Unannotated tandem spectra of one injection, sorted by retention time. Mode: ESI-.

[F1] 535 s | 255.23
237.22 = 14
255.23 = 999

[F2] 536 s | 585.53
255.23 = 999
256.24 = 144

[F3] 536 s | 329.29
255.23 = 29
311.27 = 51
312.28 = 42
313.26 = 98
329.29 = 999

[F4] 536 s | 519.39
473.39 = 999

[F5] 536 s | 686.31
126.90 = 999
312.29 = 476
313.29 = 287

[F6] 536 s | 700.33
126.90 = 160
264.99 = 64
285.00 = 46
305.01 = 159
312.29 = 999
313.30 = 182
436.26 = 51
456.27 = 91
476.27 = 149
496.28 = 175
497.28 = 53
516.29 = 205
517.30 = 50
641.57 = 277
642.57 = 113

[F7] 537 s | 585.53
255.23 = 999
256.24 = 136

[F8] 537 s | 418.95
126.90 = 280
207.14 = 161
255.23 = 999
256.24 = 210
418.95 = 268

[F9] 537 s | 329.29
209.76 = 26
311.28 = 91
312.27 = 38
313.26 = 99
329.25 = 26
329.29 = 999

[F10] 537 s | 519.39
473.39 = 999

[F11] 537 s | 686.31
126.90 = 999
196.02 = 186
312.29 = 655
313.30 = 516
407.27 = 191
641.56 = 177

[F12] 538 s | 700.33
126.91 = 382
264.99 = 122
305.00 = 95
312.29 = 999
313.29 = 238
436.26 = 119
456.27 = 103
476.28 = 140
496.29 = 123
516.28 = 106
540.28 = 59
641.57 = 273

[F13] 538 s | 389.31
126.90 = 999

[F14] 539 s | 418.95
126.90 = 440
255.24 = 999
256.24 = 294

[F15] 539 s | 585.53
126.90 = 26
255.23 = 999
256.24 = 271
257.24 = 30

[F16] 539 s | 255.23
195.88 = 7
255.23 = 999

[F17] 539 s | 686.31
126.91 = 999
312.29 = 459

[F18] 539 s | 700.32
126.91 = 232
244.99 = 76
264.99 = 56
284.99 = 105
305.00 = 130
312.29 = 999
313.29 = 150
456.27 = 132
476.27 = 177
477.28 = 83
496.28 = 281
497.28 = 73
516.29 = 147
540.27 = 58
560.29 = 62
641.57 = 263
642.58 = 111

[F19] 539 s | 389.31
329.28 = 999

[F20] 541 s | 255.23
255.23 = 999

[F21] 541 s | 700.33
126.91 = 194
216.99 = 49
264.01 = 53
305.00 = 111
312.29 = 999
313.30 = 124
325.01 = 70
437.26 = 43
456.27 = 137
476.28 = 164
477.27 = 43
496.28 = 133
497.28 = 42
516.29 = 161
540.26 = 47
546.72 = 44
641.57 = 230
642.58 = 55

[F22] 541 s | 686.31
126.90 = 999
312.29 = 335
313.30 = 221
457.27 = 243

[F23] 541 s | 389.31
330.29 = 999

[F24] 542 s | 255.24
123.22 = 12
255.23 = 999

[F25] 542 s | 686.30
126.91 = 999
312.29 = 410
476.28 = 349

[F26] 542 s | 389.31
329.28 = 999

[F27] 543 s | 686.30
126.91 = 999
219.14 = 229
312.29 = 373
476.28 = 333
516.29 = 273
641.57 = 532

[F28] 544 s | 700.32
126.91 = 406
201.66 = 47
216.99 = 62
264.99 = 108
305.01 = 112
312.29 = 999
313.30 = 440
456.27 = 118
457.27 = 53
476.28 = 218
477.28 = 63
496.28 = 119
516.29 = 155
517.27 = 47
517.30 = 68
560.28 = 53
641.58 = 232
642.58 = 78

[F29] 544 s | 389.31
329.28 = 999

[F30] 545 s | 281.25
281.25 = 999

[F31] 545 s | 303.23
256.23 = 161
303.23 = 999

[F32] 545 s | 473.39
219.09 = 325
473.39 = 999

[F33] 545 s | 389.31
329.29 = 999

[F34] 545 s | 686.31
126.90 = 999
214.83 = 129
312.29 = 418
641.57 = 190

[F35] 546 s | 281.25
280.36 = 14
281.25 = 999

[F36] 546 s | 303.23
256.24 = 160
303.23 = 999

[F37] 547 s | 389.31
329.29 = 999

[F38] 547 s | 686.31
116.93 = 260
126.91 = 999
216.83 = 206
312.30 = 441
456.26 = 274
641.57 = 382
642.57 = 245

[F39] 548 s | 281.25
281.25 = 999

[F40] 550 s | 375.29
281.25 = 999

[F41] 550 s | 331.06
126.90 = 669
313.26 = 121
314.26 = 131
329.29 = 999
331.06 = 255
331.27 = 107
331.28 = 175
331.29 = 179

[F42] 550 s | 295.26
124.61 = 178
128.02 = 185
239.05 = 159
295.08 = 549
295.27 = 999

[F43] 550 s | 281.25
281.25 = 999

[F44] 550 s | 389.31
126.91 = 999

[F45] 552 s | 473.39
473.39 = 999

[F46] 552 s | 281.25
281.25 = 999

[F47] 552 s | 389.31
329.29 = 999

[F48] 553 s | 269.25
269.25 = 999

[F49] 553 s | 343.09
281.25 = 676
282.25 = 999

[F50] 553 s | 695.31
126.90 = 118
655.42 = 95
679.99 = 73
695.31 = 999

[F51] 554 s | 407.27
389.25 = 999
390.26 = 259
391.25 = 109
407.27 = 167

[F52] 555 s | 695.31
126.90 = 23
172.91 = 38
297.13 = 28
695.25 = 31
695.31 = 999

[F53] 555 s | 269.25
269.25 = 999

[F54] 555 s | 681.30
126.91 = 999
281.25 = 114
447.13 = 160
681.29 = 557

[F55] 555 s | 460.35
443.35 = 999
444.36 = 655

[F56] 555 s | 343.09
281.25 = 999
282.25 = 661

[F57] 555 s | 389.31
329.29 = 999

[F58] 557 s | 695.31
126.91 = 88
695.31 = 999
695.47 = 36

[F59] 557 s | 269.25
269.25 = 999

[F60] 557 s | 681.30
126.90 = 999
447.14 = 162
681.30 = 820

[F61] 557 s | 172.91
100.01 = 694
154.95 = 999

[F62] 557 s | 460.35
443.35 = 999

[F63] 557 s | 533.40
126.91 = 285
219.08 = 63
457.34 = 62
473.39 = 999
474.39 = 375
475.39 = 52
531.22 = 44
533.24 = 52
533.33 = 43
533.36 = 48

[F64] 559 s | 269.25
269.25 = 999

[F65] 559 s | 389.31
330.29 = 999

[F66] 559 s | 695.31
126.91 = 484
695.31 = 999
695.36 = 141

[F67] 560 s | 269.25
269.25 = 999

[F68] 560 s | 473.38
457.36 = 164
473.38 = 999

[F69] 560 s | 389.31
329.28 = 999

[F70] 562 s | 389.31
329.29 = 999

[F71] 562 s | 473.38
219.08 = 235
473.38 = 999

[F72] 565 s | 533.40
126.90 = 379
312.30 = 38
458.36 = 41
473.39 = 999
474.39 = 421
475.39 = 88
533.35 = 88

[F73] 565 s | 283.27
282.25 = 338
283.26 = 999

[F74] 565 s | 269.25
269.25 = 999

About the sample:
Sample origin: Asparagopsis taxiformis
Mass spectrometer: Bruker timsTOF
Run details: sampling year: 2023; material: gametophyte thalli; time: Winter; month: 2
Study: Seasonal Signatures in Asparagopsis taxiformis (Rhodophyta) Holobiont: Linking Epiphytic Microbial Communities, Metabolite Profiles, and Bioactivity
